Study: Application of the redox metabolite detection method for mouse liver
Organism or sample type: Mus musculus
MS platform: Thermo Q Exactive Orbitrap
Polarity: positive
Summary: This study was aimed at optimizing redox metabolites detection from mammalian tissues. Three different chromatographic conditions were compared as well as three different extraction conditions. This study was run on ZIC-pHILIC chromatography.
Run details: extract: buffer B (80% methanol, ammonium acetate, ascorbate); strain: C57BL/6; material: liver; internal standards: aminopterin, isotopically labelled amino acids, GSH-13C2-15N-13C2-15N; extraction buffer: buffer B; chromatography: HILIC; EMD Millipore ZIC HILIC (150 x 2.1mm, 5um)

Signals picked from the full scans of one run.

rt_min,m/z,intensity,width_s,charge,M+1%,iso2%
7.46,165.055,5.8e5,20,1,12,-
7.46,330.140,5.2e5,20,1,14,-
7.46,192.108,4.9e5,20,-,-,-
7.46,136.076,4.7e5,20,1,11,-
7.46,323.038,2.6e5,20,1,13,-
7.56,334.186,3.4e5,17,1,18,-
7.56,175.058,2.2e5,18,-,-,-
7.61,130.159,1.1e6,12,-,-,-
7.71,162.112,5.9e6,5,1,14,-
7.71,146.081,7.7e5,17,1,6,-
7.71,143.082,4.7e5,14,1,9,-
7.74,122.081,5.4e5,20,1,6,-
7.76,161.092,2.6e5,18,-,-,-
7.79,74.096,7.2e6,8,-,-,-
7.79,130.159,1.1e6,20,-,-,-
7.79,139.123,2.9e5,42,1,10,-
7.84,290.159,2.2e6,15,1,14,-
7.84,162.104,2.7e5,17,-,-,-
7.86,162.112,5.6e7,9,-,-,-
7.86,160.133,3.6e6,6,-,-,-
7.86,371.113,2.8e5,17,1,13,-
7.89,418.157,2.4e5,27,-,-,-
7.91,146.118,1.2e6,8,-,-,-
7.91,162.105,5.7e5,14,-,-,-
7.91,190.107,2.7e5,225,1,12,9
7.94,810.133,4.4e5,13,1,31,9
7.94,89.035,3.2e5,18,-,-,-
7.94,163.110,2.5e5,15,-,-,-
7.96,162.112,6.9e7,9,1,8,1
7.99,333.010,2.7e5,20,-,-,-
8.01,160.133,7.4e6,14,1,8,-
8.01,385.129,6.0e6,15,1,16,4
8.01,407.110,5.6e5,15,1,14,-
8.01,198.089,2.4e5,13,-,-,-
8.04,146.118,1.8e6,11,1,8,-
8.04,221.110,8.9e5,6,-,-,-
8.04,129.066,7.6e5,15,1,6,-
8.04,175.108,6.4e5,14,1,7,7
8.04,247.129,2.9e5,15,1,11,-
8.04,204.123,2.6e5,6,-,-,-
8.04,144.102,2.2e5,17,-,-,-
8.04,136.062,2.2e5,20,-,-,-
8.06,74.096,7.1e6,20,-,-,-
8.06,339.027,3.8e5,21,-,-,-
8.06,102.128,2.8e5,187,-,-,-
8.09,181.008,1.2e6,27,-,-,-
8.09,247.057,1.1e6,15,1,6,-
8.09,104.071,7.6e5,24,1,5,-
8.11,269.039,3.4e5,17,-,-,-
8.14,259.092,5.3e5,15,1,12,-
8.19,238.099,1.2e6,12,-,-,-
8.19,130.159,9.5e5,118,-,-,-
8.19,240.096,3.9e5,12,1,14,-
8.21,574.094,6.4e5,12,1,20,5
8.24,74.096,6.5e6,15,-,-,-
8.26,276.144,1.5e6,14,1,12,-
8.29,100.076,4.9e5,11,-,-,-
8.31,118.086,7.0e6,18,1,6,-
8.34,350.101,4.9e5,14,1,13,-
8.36,205.068,7.4e5,20,1,7,-
8.36,128.954,4.1e5,17,-,-,-
8.39,322.106,3.4e5,17,1,13,-
8.41,90.055,3.4e5,18,-,-,-
8.46,248.113,7.0e5,14,1,11,-
8.49,233.063,2.3e5,24,-,-,-
8.51,156.077,8.0e5,5,-,-,-
8.56,234.077,1.7e6,28,1,8,5
8.56,250.051,2.6e5,26,-,-,-
8.59,241.029,4.6e5,18,1,8,-
8.62,156.077,1.4e7,5,-,-,-
8.64,203.053,1.1e7,28,-,-,-
8.64,244.079,1.2e6,27,1,9,-
8.64,307.026,5.6e5,27,1,7,-
8.64,383.116,3.6e5,27,-,-,-
8.64,213.098,2.5e5,31,-,-,-
8.64,415.076,2.2e5,18,1,17,-
8.66,219.047,3.3e5,10,-,-,-
8.66,219.026,3.1e5,30,-,-,-
8.66,407.075,2.5e5,24,-,-,-
8.66,102.055,2.2e5,16,-,-,-
8.69,120.066,1.6e6,16,1,5,-
8.69,441.163,3.1e5,12,1,20,-
8.71,156.077,4.2e7,7,-,-,-
8.71,688.113,3.0e5,15,-,-,-
8.74,290.134,2.1e6,15,1,14,-
8.74,110.071,2.1e6,9,-,-,-
8.74,666.132,1.4e6,15,1,24,7
8.74,312.116,3.8e5,15,-,-,-
8.74,386.146,3.8e5,30,-,-,-
8.74,204.123,2.8e5,7,-,-,-
8.76,194.033,2.8e5,13,-,-,-
8.79,156.077,4.5e7,12,1,7,-
8.79,178.059,7.5e6,13,1,6,-
8.79,306.154,7.3e5,16,1,18,-
8.79,126.022,6.2e5,4,-,-,-
8.79,187.070,2.6e5,13,-,-,-
8.81,165.088,1.8e6,21,-,-,-
8.81,157.074,4.9e5,19,1,10,-
8.84,391.101,1.7e6,22,1,13,-
8.84,204.056,7.6e5,28,-,-,-
8.84,390.105,4.4e5,22,-,-,-
8.84,154.059,3.2e5,10,-,-,-
8.86,268.051,3.5e5,13,-,-,-
8.89,90.055,8.2e6,7,1,5,1
8.89,280.092,7.6e6,10,1,9,1
8.89,252.077,2.2e6,12,1,9,3
8.89,296.065,5.0e5,10,-,-,-
8.89,344.146,3.4e5,15,1,11,-
8.89,118.079,2.7e5,21,-,-,-
8.89,344.032,2.4e5,19,-,-,-
8.91,768.121,4.1e5,15,1,34,-
8.91,180.087,2.3e5,43,-,-,-
8.94,413.998,2.4e5,15,-,-,-
8.96,132.077,3.8e7,16,1,4,-
8.96,133.074,4.2e5,15,-,-,-
8.96,370.052,3.3e5,21,-,-,-
8.96,536.119,3.0e5,12,-,-,-
8.96,248.095,2.9e5,12,-,-,-
8.96,114.066,2.6e5,18,-,-,-
8.99,230.096,1.4e7,16,1,10,4
8.99,90.055,1.1e7,12,1,3,-
8.99,212.095,2.0e6,224,-,-,-
8.99,118.086,1.2e6,10,1,8,-
8.99,446.159,6.0e5,12,1,16,-
8.99,162.112,3.8e5,10,-,-,-
8.99,259.107,3.3e5,12,-,-,-
8.99,648.062,2.3e5,18,-,-,-
9.01,258.110,1.1e8,15,1,8,1
9.01,348.070,4.3e7,15,1,9,2
9.01,74.096,6.8e6,18,-,-,-
9.01,131.053,1.1e6,6,-,-,-
9.01,186.106,1.0e6,15,1,13,5
9.01,104.107,5.5e5,13,-,-,-
9.01,426.047,4.6e5,13,-,-,-
9.01,215.070,4.5e5,13,-,-,-
9.01,184.073,4.4e5,12,-,-,-
9.01,233.113,3.6e5,13,-,-,-
9.01,204.123,3.1e5,10,-,-,-
9.01,336.087,2.3e5,10,-,-,-
9.04,84.044,1.5e6,6,-,-,-
9.04,129.066,1.0e6,16,-,-,-
9.04,114.091,8.0e5,21,-,-,-
9.04,148.004,7.3e5,28,-,-,-
9.04,723.113,2.9e5,15,-,-,-
9.04,362.084,2.5e5,15,-,-,-
9.04,465.099,2.3e5,13,-,-,-
9.06,136.062,1.1e6,12,1,8,-
9.06,258.121,3.9e5,13,-,-,-
9.06,126.026,2.9e5,18,-,-,-
9.06,348.088,2.5e5,10,-,-,-
9.09,773.076,8.1e5,22,1,25,34
9.09,170.058,6.4e5,16,-,-,-
9.09,108.011,4.5e5,10,-,-,-
9.09,126.017,4.1e5,18,-,-,-
9.11,127.025,1.2e6,18,-,-,-
9.11,127.021,4.2e5,19,-,-,-
9.11,130.044,4.1e5,6,-,-,-
9.14,126.022,5.3e7,18,1,0,5
9.14,251.036,2.5e6,15,1,5,9
9.14,501.066,9.3e5,16,1,16,18
9.14,101.071,7.6e5,9,1,7,-
9.14,523.048,6.6e5,25,-,-,-
9.14,626.080,5.6e5,16,1,16,28
9.14,376.051,4.4e5,18,-,-,-
9.14,167.048,3.6e5,18,-,-,-
9.14,751.093,2.3e5,13,1,24,33
9.16,398.033,5.4e5,27,-,-,-
9.16,130.045,5.2e5,16,-,-,-
9.16,108.011,3.7e5,7,-,-,-
9.16,143.048,2.8e5,19,-,-,-
9.19,147.076,8.0e7,18,1,6,1
9.19,131.053,3.5e6,18,1,2,6
9.19,110.027,2.5e5,18,-,-,-
9.21,130.050,6.6e7,18,1,0,1
9.21,84.044,2.8e6,12,1,6,-
9.21,148.073,6.6e5,18,-,-,-
9.24,74.096,6.3e6,12,-,-,-
9.24,171.076,7.4e5,15,-,-,-
9.24,147.072,6.2e5,10,-,-,-
9.24,522.121,2.3e5,12,-,-,-
9.24,147.084,2.2e5,19,-,-,-
9.26,664.116,9.4e6,13,1,26,6
9.26,542.069,4.8e5,12,1,20,-
9.26,73.790,3.0e5,13,-,-,-
9.26,131.047,2.2e5,18,-,-,-
9.26,73.789,2.2e5,13,-,-,-
9.29,146.092,4.6e6,16,1,6,-
9.29,123.055,1.7e6,21,1,8,-
9.31,332.561,1.6e6,15,2,24,-
9.31,251.069,4.1e5,16,-,-,-
9.31,169.986,2.9e5,13,-,-,-
9.31,185.032,2.2e5,12,-,-,-
9.34,169.058,2.7e6,13,1,6,-
9.34,189.123,6.9e5,16,1,11,-
9.34,190.071,6.9e5,13,-,-,-
9.34,151.048,4.2e5,15,-,-,-
9.34,686.098,3.3e5,12,1,26,-
9.34,133.061,3.0e5,13,-,-,-
9.34,152.032,2.3e5,13,-,-,-
9.36,261.144,4.2e6,15,1,11,2
